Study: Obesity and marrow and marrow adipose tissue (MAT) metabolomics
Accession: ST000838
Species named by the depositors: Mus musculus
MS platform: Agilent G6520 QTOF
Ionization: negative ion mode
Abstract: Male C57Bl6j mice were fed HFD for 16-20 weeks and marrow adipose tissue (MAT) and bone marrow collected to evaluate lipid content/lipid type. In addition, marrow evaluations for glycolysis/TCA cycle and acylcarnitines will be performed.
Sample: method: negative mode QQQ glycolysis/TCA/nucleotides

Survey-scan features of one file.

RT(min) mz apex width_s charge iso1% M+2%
27.37 293.181 2.7e3 16 1 23 -
27.37 255.823 2.1e3 10 - - -
27.37 505.282 2.1e3 125 - - -
27.37 477.272 1.5e3 10 - - -
27.38 256.238 3.1e3 28 - - -
27.38 419.014 1.7e3 17 - - -
27.38 418.233 1.4e3 72 - - -
27.40 311.171 6.9e3 16 1 24 11
27.40 255.825 1.8e3 60 - - -
27.40 290.910 1.6e3 15 - - -
27.40 281.250 1.5e3 33 - - -
27.40 326.026 1.4e3 41 - - -
27.42 325.187 4.7e3 17 1 23 -
27.42 257.929 2.1e3 12 - - -
27.42 331.104 1.6e3 18 - - -
27.42 219.847 1.3e3 71 - - -
27.43 727.364 1.4e3 130 - - -
27.45 585.346 6.9e3 14 1 47 13
27.47 621.324 6.6e3 14 1 39 43
27.50 134.894 1.7e3 31 - - -
27.50 447.272 1.6e3 65 - - -
27.50 339.200 1.4e3 9 - - -
27.52 176.047 2.5e3 238 - - -
27.55 474.262 1.3e3 12 - - -
27.57 257.927 2.2e3 243 - - -
27.62 331.100 1.6e3 14 - - -
27.63 326.023 1.7e3 43 - - -
27.68 402.999 1.6e3 256 - - -
27.68 260.922 1.4e3 132 - - -
27.70 419.211 1.3e3 10 - - -
27.72 331.105 1.7e3 13 - - -
27.75 501.269 2.5e3 126 - - -
27.78 212.932 1.6e3 154 - - -
27.80 209.067 1.5e3 13 - - -
27.83 502.264 1.8e3 112 - - -
27.85 474.261 1.4e3 8 - - -
27.85 663.344 1.3e3 5 - - -
27.93 253.020 1.6e3 7 - - -
27.95 261.057 1.7e3 9 - - -
27.96 304.066 1.5e3 143 - - -
28.00 198.956 1.6e3 187 - - -
28.00 490.282 1.5e3 59 - - -
28.01 490.291 1.5e3 10 - - -
28.03 505.286 1.7e3 17 - - -
28.03 446.242 1.4e3 29 - - -
28.10 388.135 2.2e3 218 - - -
28.11 253.013 1.4e3 27 - - -
28.15 338.900 1.4e3 54 - - -
28.20 329.096 1.7e3 291 - - -
28.21 389.123 2.0e3 64 - - -
28.21 177.042 1.4e3 141 - - -
28.30 208.073 1.4e3 104 - - -
28.30 293.893 1.4e3 31 - - -
28.35 253.016 1.5e3 11 - - -
28.38 337.902 1.6e3 152 - - -
28.38 499.280 1.3e3 31 - - -
28.41 250.983 2.1e3 117 - - -
28.41 290.909 1.9e3 207 - - -
28.45 346.881 1.6e3 253 - - -
28.46 289.912 2.4e3 701 - - -
28.46 504.293 1.5e3 22 - - -
28.46 472.253 1.4e3 30 - - -
28.48 473.269 1.6e3 33 - - -
28.50 211.934 2.0e3 124 - - -
28.51 268.904 2.8e3 252 - - -
28.51 180.992 1.4e3 114 - - -
28.54 504.285 1.5e3 13 - - -
28.59 253.020 1.5e3 33 - - -
28.59 259.923 1.4e3 177 - - -
28.66 530.320 1.6e3 16 - - -
28.66 288.070 1.5e3 258 - - -
28.68 462.272 1.7e3 83 - - -
28.68 317.097 1.3e3 20 - - -
28.71 316.066 1.9e3 257 - - -
28.73 209.066 1.3e3 27 - - -
28.76 249.037 6.2e3 87 - - -
28.76 326.025 1.6e3 134 - - -
28.79 276.053 1.7e3 207 - - -
28.84 211.934 1.7e3 128 - - -
28.86 331.104 1.9e3 115 - - -
28.86 194.911 1.6e3 11 - - -
28.89 505.282 1.3e3 21 - - -
28.93 486.257 1.6e3 60 - - -
28.96 504.289 1.4e3 28 - - -
28.99 347.091 2.3e3 213 - - -
28.99 513.295 1.6e3 24 - - -
29.03 502.262 1.5e3 49 - - -
29.08 530.312 1.3e3 17 - - -
29.09 341.035 1.5e3 170 - - -
29.11 250.983 2.2e3 145 - - -
29.27 253.020 1.4e3 17 - - -
29.29 472.252 1.5e3 44 - - -
29.32 517.278 1.4e3 8 1 47 -
29.39 473.272 1.3e3 92 - - -
29.41 444.244 1.6e3 49 - - -
29.47 330.977 2.6e3 14 - - -
29.49 389.124 1.6e3 135 - - -
29.52 311.172 1.8e3 191 - - -
29.54 194.909 1.6e3 34 - - -
29.54 265.150 1.4e3 99 - - -
29.56 317.096 1.3e3 69 - - -
29.59 180.992 1.6e3 143 - - -
29.59 304.066 1.5e3 89 - - -
29.66 119.019 1.9e3 107 - - -
29.66 255.825 1.8e3 186 - - -
29.69 365.892 1.4e3 131 - - -
29.71 338.899 1.3e3 88 - - -
29.74 472.250 1.3e3 74 - - -
29.80 502.258 1.5e3 17 - - -
29.82 194.908 1.7e3 16 - - -
29.89 212.932 1.8e3 267 - - -
29.89 195.813 1.5e3 126 - - -
29.89 331.101 1.4e3 14 - - -
29.89 513.297 1.4e3 61 - - -
30.02 341.034 1.6e3 51 - - -
30.05 253.021 1.4e3 17 - - -
30.10 280.986 1.4e3 63 - - -
30.15 347.088 1.7e3 10 - - -
30.30 463.268 1.5e3 11 - - -
30.37 326.024 1.6e3 72 - - -
30.37 209.066 1.3e3 134 - - -
30.37 280.987 1.3e3 7 - - -
30.42 241.219 1.3e3 29 - - -
30.47 289.912 1.9e3 41 - - -
30.60 331.102 1.5e3 33 - - -
30.60 341.034 1.4e3 49 - - -
30.68 515.285 1.4e3 49 - - -
30.70 253.018 1.4e3 24 - - -
30.70 444.244 1.4e3 36 1 47 -
31.02 289.912 1.6e3 25 - - -
31.15 253.020 1.4e3 21 - - -
31.18 198.958 1.3e3 11 - - -
31.20 211.935 1.5e3 12 - - -
31.35 253.018 1.5e3 39 - - -
31.41 209.066 1.4e3 33 - - -
31.61 250.981 1.5e3 38 - - -
31.66 313.911 1.4e3 142 - - -
31.74 248.046 2.5e3 291 - - -
31.88 289.912 1.8e3 114 - - -
31.94 365.892 1.3e3 103 - - -
31.96 250.984 1.6e3 47 - - -
31.96 253.020 1.5e3 26 - - -
31.99 160.843 1.9e3 210 - - -
32.01 330.977 1.9e3 64 - - -
32.03 290.909 1.6e3 94 - - -
32.11 370.873 1.6e3 46 - - -
32.16 211.933 1.6e3 172 - - -
32.24 330.980 1.8e3 14 - - -
32.33 276.935 1.3e3 53 - - -
32.34 503.278 1.5e3 54 - - -
32.34 356.997 1.5e3 174 - - -
32.34 177.042 1.3e3 123 - - -
32.37 257.929 1.3e3 19 - - -
32.37 253.011 1.3e3 7 - - -
32.39 311.172 1.4e3 100 - - -
32.42 249.977 2.1e3 173 - - -
32.42 119.020 1.9e3 100 - - -
32.49 253.020 1.3e3 21 - - -
32.52 330.976 1.8e3 24 - - -
32.76 257.927 1.3e3 47 - - -
32.77 209.067 1.3e3 130 - - -
32.97 177.043 1.5e3 49 - - -
32.99 253.022 1.4e3 9 - - -
33.00 276.053 1.4e3 63 - - -
33.02 330.980 1.6e3 12 - - -
33.02 230.987 1.3e3 38 - - -
33.29 289.909 1.5e3 4 - - -
33.30 290.909 1.6e3 97 - - -
33.30 396.867 1.4e3 103 - - -
33.34 330.978 1.4e3 33 - - -
33.42 341.035 1.4e3 112 - - -
33.47 250.981 1.4e3 42 - - -
33.54 289.911 1.7e3 33 - - -
33.63 329.095 1.3e3 104 - - -
34.02 330.976 1.4e3 16 - - -
34.03 311.171 1.4e3 59 1 25 -
34.05 285.101 1.3e3 19 - - -
34.33 230.988 1.3e3 87 - - -
34.48 119.024 1.5e3 13 - - -
34.80 250.982 1.4e3 17 - - -
